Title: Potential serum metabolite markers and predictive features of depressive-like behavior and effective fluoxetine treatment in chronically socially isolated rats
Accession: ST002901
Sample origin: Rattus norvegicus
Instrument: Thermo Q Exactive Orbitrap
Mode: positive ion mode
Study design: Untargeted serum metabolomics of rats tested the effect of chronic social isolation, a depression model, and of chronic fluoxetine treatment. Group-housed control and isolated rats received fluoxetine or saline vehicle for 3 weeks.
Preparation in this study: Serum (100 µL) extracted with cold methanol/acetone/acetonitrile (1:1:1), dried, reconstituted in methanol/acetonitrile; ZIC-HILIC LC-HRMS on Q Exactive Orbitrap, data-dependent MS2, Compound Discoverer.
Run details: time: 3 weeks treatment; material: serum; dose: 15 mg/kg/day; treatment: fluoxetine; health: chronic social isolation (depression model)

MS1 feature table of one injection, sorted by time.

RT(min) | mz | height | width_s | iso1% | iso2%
7.29 | 124.0755 | 6.4e4 | 43 | - | -
7.29 | 760.6161 | 6.1e4 | 20 | - | -
7.29 | 369.3520 | 4.0e4 | 57 | - | -
7.34 | 318.1239 | 5.3e5 | 17 | - | -
7.34 | 174.1234 | 4.7e5 | 20 | - | -
7.34 | 770.5666 | 3.7e5 | 13 | 43 | -
7.34 | 340.1017 | 3.6e5 | 17 | 15 | -
7.34 | 328.2109 | 3.0e5 | 10 | - | -
7.34 | 261.1226 | 1.9e5 | 13 | - | -
7.34 | 172.1327 | 1.3e5 | 30 | - | -
7.34 | 200.1641 | 1.1e5 | 17 | - | -
7.34 | 213.9823 | 5.5e4 | 30 | - | -
7.34 | 136.0755 | 5.2e4 | 43 | - | -
7.34 | 153.1018 | 4.8e4 | 36 | - | -
7.34 | 164.0702 | 3.1e4 | 26 | - | -
7.40 | 245.1852 | 1.1e6 | 13 | 15 | -
7.40 | 186.1484 | 3.2e5 | 13 | - | -
7.40 | 88.0755 | 3.2e5 | 66 | - | -
7.40 | 364.1379 | 3.0e5 | 16 | - | -
7.40 | 174.1121 | 2.6e5 | 16 | - | -
7.40 | 356.1329 | 2.4e5 | 13 | - | -
7.40 | 413.1402 | 2.2e5 | 20 | - | -
7.40 | 368.4240 | 7.6e4 | 139 | - | -
7.40 | 83.0449 | 6.8e4 | 73 | - | -
7.40 | 224.1274 | 5.8e4 | 20 | - | -
7.40 | 334.0920 | 5.7e4 | 26 | - | -
7.40 | 135.0914 | 5.5e4 | 16 | - | -
7.40 | 148.0753 | 3.7e4 | 33 | - | -
7.40 | 371.3144 | 3.6e4 | 63 | - | -
7.40 | 98.0962 | 3.2e4 | 33 | - | -
7.45 | 144.9818 | 1.5e6 | 50 | 5 | -
7.45 | 166.0529 | 1.5e6 | 13 | - | -
7.45 | 224.0946 | 1.3e6 | 13 | - | -
7.45 | 102.0660 | 1.2e6 | 16 | - | -
7.45 | 118.1223 | 9.7e5 | 20 | - | -
7.45 | 316.2109 | 2.3e5 | 13 | - | -
7.45 | 360.2731 | 1.9e5 | 13 | - | -
7.45 | 284.3302 | 1.8e5 | 113 | - | -
7.45 | 420.0403 | 1.3e5 | 13 | - | -
7.45 | 152.0474 | 8.7e4 | 23 | - | -
7.45 | 325.1747 | 8.1e4 | 30 | - | -
7.45 | 201.9906 | 6.6e4 | 20 | - | -
7.45 | 254.1372 | 5.6e4 | 20 | - | -
7.45 | 60.0808 | 5.3e4 | 27 | - | -
7.45 | 158.0961 | 4.2e4 | 43 | - | -
7.45 | 288.1796 | 3.2e4 | 13 | - | -
7.51 | 812.5412 | 1.4e6 | 13 | 47 | 16
7.51 | 233.1516 | 7.1e5 | 13 | - | -
7.51 | 335.0207 | 5.5e5 | 16 | - | -
7.51 | 414.9775 | 5.3e5 | 16 | - | -
7.51 | 173.0806 | 4.9e5 | 13 | - | -
7.51 | 144.1016 | 4.1e5 | 26 | - | -
7.51 | 85.0278 | 3.3e5 | 13 | - | -
7.51 | 134.1172 | 2.6e5 | 10 | - | -
7.51 | 194.1171 | 2.0e5 | 59 | - | -
7.51 | 174.1485 | 1.3e5 | 16 | - | -
7.51 | 126.0217 | 1.0e5 | 20 | - | -
7.51 | 125.1071 | 7.4e4 | 63 | - | -
7.51 | 300.1798 | 7.0e4 | 16 | - | -
7.51 | 154.0859 | 6.7e4 | 23 | - | -
7.51 | 132.5310 | 5.3e4 | 66 | - | -
7.56 | 431.0961 | 2.9e5 | 16 | - | -
7.56 | 114.0911 | 2.1e5 | 96 | - | -
7.56 | 99.0915 | 2.0e5 | 13 | - | -
7.56 | 258.1341 | 2.0e5 | 33 | - | -
7.56 | 256.2991 | 1.1e5 | 63 | - | -
7.56 | 466.2919 | 8.8e4 | 13 | - | -
7.56 | 85.0604 | 7.8e4 | 113 | - | -
7.62 | 84.0805 | 1.3e6 | 29 | - | -
7.62 | 146.0597 | 8.6e5 | 13 | - | -
7.62 | 476.2760 | 5.2e5 | 23 | 30 | -
7.62 | 130.1588 | 4.8e5 | 66 | - | -
7.62 | 459.2494 | 4.5e5 | 19 | 28 | -
7.62 | 332.2428 | 3.7e5 | 13 | - | -
7.62 | 184.1328 | 3.5e5 | 13 | - | -
7.62 | 464.2761 | 2.4e5 | 13 | - | -
7.62 | 141.1132 | 1.9e5 | 63 | - | -
7.62 | 788.5412 | 1.8e5 | 13 | - | -
7.62 | 190.1432 | 1.8e5 | 10 | - | -
7.62 | 226.1068 | 1.6e5 | 33 | - | -
7.62 | 441.2389 | 1.3e5 | 19 | - | -
7.62 | 145.0492 | 1.1e5 | 100 | - | -
7.62 | 790.5544 | 9.7e4 | 10 | - | -
7.62 | 220.0996 | 9.7e4 | 29 | - | -
7.62 | 371.1439 | 8.7e4 | 13 | - | -
7.62 | 129.1020 | 8.2e4 | 63 | - | -
7.62 | 287.2358 | 7.5e4 | 13 | - | -
7.62 | 339.1361 | 7.2e4 | 19 | - | -
7.62 | 138.0911 | 6.8e4 | 39 | - | -
7.62 | 391.2831 | 5.8e4 | 70 | - | -
7.62 | 453.2790 | 5.1e4 | 16 | - | -
7.62 | 177.0867 | 3.6e4 | 23 | - | -
7.62 | 89.0707 | 2.9e4 | 16 | - | -
7.62 | 179.1176 | 2.7e4 | 23 | - | -
7.67 | 156.0652 | 3.3e5 | 26 | - | -
7.67 | 200.1277 | 3.0e5 | 13 | - | -
7.67 | 83.0517 | 2.3e5 | 13 | - | -
7.67 | 302.1951 | 2.2e5 | 26 | - | -
7.67 | 435.2493 | 1.8e5 | 23 | - | -
7.67 | 330.2266 | 1.5e5 | 13 | - | -
